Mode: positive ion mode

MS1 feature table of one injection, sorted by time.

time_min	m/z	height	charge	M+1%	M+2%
6.25	117.938	1.2e1	-	-	-
6.25	130.008	1.0e1	-	-	-
6.25	1288.406	2.0e0	-	-	-
6.26	176.981	6.1e0	-	-	-
6.26	147.936	3.9e0	-	-	-
6.26	110.517	3.0e0	-	-	-
6.27	102.090	9.1e0	-	-	-
6.27	689.211	1.0e1	-	-	-
6.28	179.145	1.1e1	-	-	-
6.29	1467.179	3.0e0	-	-	-
6.30	431.131	1.5e1	-	-	-
6.30	165.994	6.1e0	-	-	-
6.32	161.144	5.1e0	-	-	-
6.33	115.971	1.4e1	-	-	-
6.33	158.007	1.9e1	-	-	-
6.33	172.000	1.6e1	-	-	-
6.33	145.928	1.4e1	-	-	-
6.34	169.980	1.8e1	-	-	-
6.34	112.517	7.3e0	-	-	-
6.35	179.069	3.0e0	-	-	-
6.36	745.247	3.0e0	-	-	-
6.37	765.279	8.1e0	-	-	-
6.37	102.512	3.0e0	-	-	-
6.38	811.285	7.1e0	-	-	-
6.38	202.012	4.1e0	-	-	-
6.38	808.238	3.0e0	-	-	-
6.39	169.985	2.2e1	-	-	-
6.39	778.248	1.9e1	-	-	-
6.39	760.213	1.2e1	-	-	-
6.39	102.092	1.1e1	-	-	-
6.39	102.017	9.7e0	-	-	-
6.39	142.959	6.1e0	-	-	-
6.39	102.512	3.0e0	-	-	-
6.40	177.056	1.6e1	-	-	-
6.41	112.962	1.9e1	-	-	-
6.41	111.518	8.4e0	-	-	-
6.42	201.006	1.1e1	-	-	-
6.43	159.971	1.4e1	-	-	-
6.43	130.006	9.1e0	-	-	-
6.43	258.892	9.1e0	-	-	-
6.44	110.021	2.1e1	-	-	-
6.44	153.956	4.1e0	-	-	-
6.46	153.022	5.1e0	-	-	-
6.46	153.986	5.1e0	-	-	-
6.46	143.051	4.1e0	-	-	-
6.46	138.991	4.1e0	-	-	-
6.46	101.503	3.0e0	-	-	-
6.47	112.960	1.3e1	-	-	-
6.47	156.962	1.0e1	-	-	-
6.47	286.882	2.0e0	-	-	-
6.49	182.983	2.8e1	-	-	-
6.49	141.003	1.2e1	-	-	-
6.50	142.969	8.1e0	-	-	-
6.51	110.018	2.3e1	-	-	-
6.52	140.963	1.1e1	-	-	-
6.52	185.986	9.9e0	-	-	-
6.52	130.011	7.1e0	-	-	-
6.53	143.970	1.3e1	-	-	-
6.53	125.976	7.1e0	-	-	-
6.55	159.964	1.6e1	-	-	-
6.55	199.021	2.0e0	-	-	-
6.55	100.011	7.1e0	-	-	-
6.55	102.014	6.4e0	-	-	-
6.55	110.528	4.6e0	-	-	-
6.56	154.992	2.6e1	-	-	-
6.56	303.895	1.6e1	-	-	-
6.56	113.017	6.1e0	-	-	-
6.58	213.893	3.0e0	-	-	-
6.60	613.191	4.1e0	-	-	-
6.60	102.516	3.0e0	-	-	-
6.60	140.964	9.1e0	-	-	-
6.60	112.516	8.1e0	-	-	-
6.60	160.972	6.8e0	-	-	-
6.61	113.017	6.1e0	-	-	-
6.61	144.988	6.1e0	-	-	-
6.61	176.978	5.1e0	-	-	-
6.62	302.899	3.0e0	-	-	-
6.63	100.956	3.0e0	-	-	-
6.64	100.510	1.7e1	-	-	-
6.64	137.971	8.1e0	-	-	-
6.65	115.969	2.0e1	-	-	-
6.65	139.996	1.8e1	-	-	-
6.65	275.894	1.2e1	-	-	-
6.65	129.949	6.1e0	-	-	-
6.66	112.964	1.5e1	-	-	-
6.66	258.893	9.1e0	-	-	-
6.66	169.985	2.0e1	-	-	-
6.66	185.998	8.0e0	-	-	-
6.67	178.998	5.1e0	-	-	-
6.68	101.507	5.1e0	-	-	-
6.69	171.146	4.2e0	-	-	-
6.70	182.985	2.1e1	-	-	-
6.70	100.509	1.9e1	-	-	-
6.70	143.963	1.6e1	-	-	-
6.70	114.976	7.5e0	-	-	-
6.71	125.964	6.1e0	-	-	-
6.71	124.951	5.1e0	-	-	-
6.71	111.985	2.6e1	-	-	-
6.72	184.982	1.1e1	-	-	-
6.72	109.519	2.0e0	-	-	-
6.73	115.965	1.6e1	-	-	-
6.73	126.963	1.0e1	-	-	-
6.75	169.980	2.1e1	-	-	-
6.75	129.954	5.1e0	-	-	-
6.76	159.968	1.9e1	-	-	-
6.76	303.899	9.1e0	-	-	-
6.76	147.964	4.1e0	-	-	-
6.76	138.973	3.5e0	-	-	-
6.76	101.076	3.0e0	-	-	-
6.76	171.998	1.7e1	-	-	-
6.76	258.890	1.5e1	-	-	-
6.76	187.961	1.0e1	-	-	-
6.79	139.024	3.0e0	-	-	-
6.80	241.886	1.7e1	-	-	-
6.80	156.967	1.2e1	-	-	-
6.81	171.991	2.0e1	-	-	-
6.81	159.967	1.8e1	-	-	-
6.81	103.956	3.0e0	-	-	-
6.82	149.953	7.1e0	-	-	-
6.82	113.017	8.1e0	-	-	-
6.82	199.986	5.1e0	-	-	-
6.83	111.986	3.0e1	-	-	-
6.83	139.989	1.7e1	-	-	-
6.83	285.174	1.1e1	-	-	-
6.84	158.003	1.4e1	-	-	-
6.85	158.007	1.7e1	-	-	-
6.85	154.974	8.9e0	-	-	-
6.85	100.013	7.1e0	-	-	-
6.85	391.303	3.0e0	-	-	-
6.86	110.021	2.9e1	-	-	-
6.86	182.191	4.1e0	-	-	-
6.86	153.954	3.0e0	-	-	-
6.87	143.958	1.2e1	-	-	-
6.87	182.986	1.9e1	-	-	-
6.87	111.521	1.3e1	-	-	-
6.87	157.046	4.1e0	-	-	-
6.88	130.011	1.2e1	-	-	-
6.88	101.011	5.1e0	-	-	-
6.89	165.997	5.1e0	-	-	-
6.89	110.521	4.1e0	-	-	-
6.89	140.961	4.1e0	-	-	-
6.90	114.977	1.2e1	-	-	-
6.90	100.008	4.1e0	-	-	-
6.91	169.980	1.6e1	-	-	-
6.91	599.201	3.0e0	-	-	-
6.92	102.032	6.1e0	-	-	-
6.92	146.982	2.0e0	-	-	-
6.93	111.523	1.3e1	-	-	-
6.93	102.092	1.1e1	-	-	-
6.93	129.959	5.1e0	-	-	-
6.93	139.021	3.0e0	-	-	-
6.93	126.964	9.1e0	-	-	-
6.93	131.976	6.5e0	-	-	-
6.94	158.006	1.4e1	-	-	-
6.94	285.181	9.1e0	-	-	-
6.94	146.982	2.0e0	-	-	-
6.95	147.971	6.4e0	-	-	-
6.96	140.957	9.3e0	-	-	-
6.96	130.009	8.1e0	-	-	-
6.96	126.978	4.1e0	-	-	-
6.97	110.021	2.5e1	-	-	-
6.97	165.990	5.4e0	-	-	-
6.98	159.970	1.9e1	-	-	-
6.98	111.519	1.2e1	-	-	-
6.98	557.162	9.1e0	-	-	-
6.98	600.307	4.1e0	-	-	-
6.98	101.007	3.0e0	-	-	-
6.98	154.991	2.1e1	-	-	-
6.98	101.067	4.7e0	-	-	-
6.99	108.961	3.0e0	-	-	-
7.01	497.154	1.5e1	-	-	-
7.01	101.508	4.1e0	-	-	-
7.02	171.995	1.9e1	-	-	-
7.02	201.012	1.2e1	-	-	-
7.02	149.956	8.3e0	-	-	-
7.02	129.959	4.1e0	-	-	-
7.04	100.009	5.1e0	-	-	-
7.04	112.016	3.4e1	-	-	-
7.04	112.520	7.1e0	-	-	-
7.05	980.253	2.0e0	-	-	-
7.06	114.971	1.2e1	-	-	-
7.06	130.015	1.2e1	-	-	-
7.07	110.521	4.1e0	-	-	-
7.08	111.522	1.4e1	-	-	-
7.08	333.098	9.1e0	-	-	-
7.08	102.127	3.0e0	-	-	-
7.09	147.966	7.7e0	-	-	-
7.09	112.962	1.2e1	-	-	-
7.10	101.076	4.1e0	-	-	-
7.10	171.155	4.1e0	-	-	-
7.12	713.388	2.7e1	-	-	-
7.12	143.959	1.0e1	-	-	-
7.12	144.982	4.1e0	-	-	-
7.13	177.137	1.8e1	-	-	-
7.14	360.283	2.8e1	-	-	-
7.14	139.994	1.6e1	-	-	-
7.14	133.105	9.1e0	-	-	-
7.14	303.886	6.1e0	-	-	-
7.15	307.092	3.2e1	-	-	-
7.15	149.135	3.1e1	-	-	-
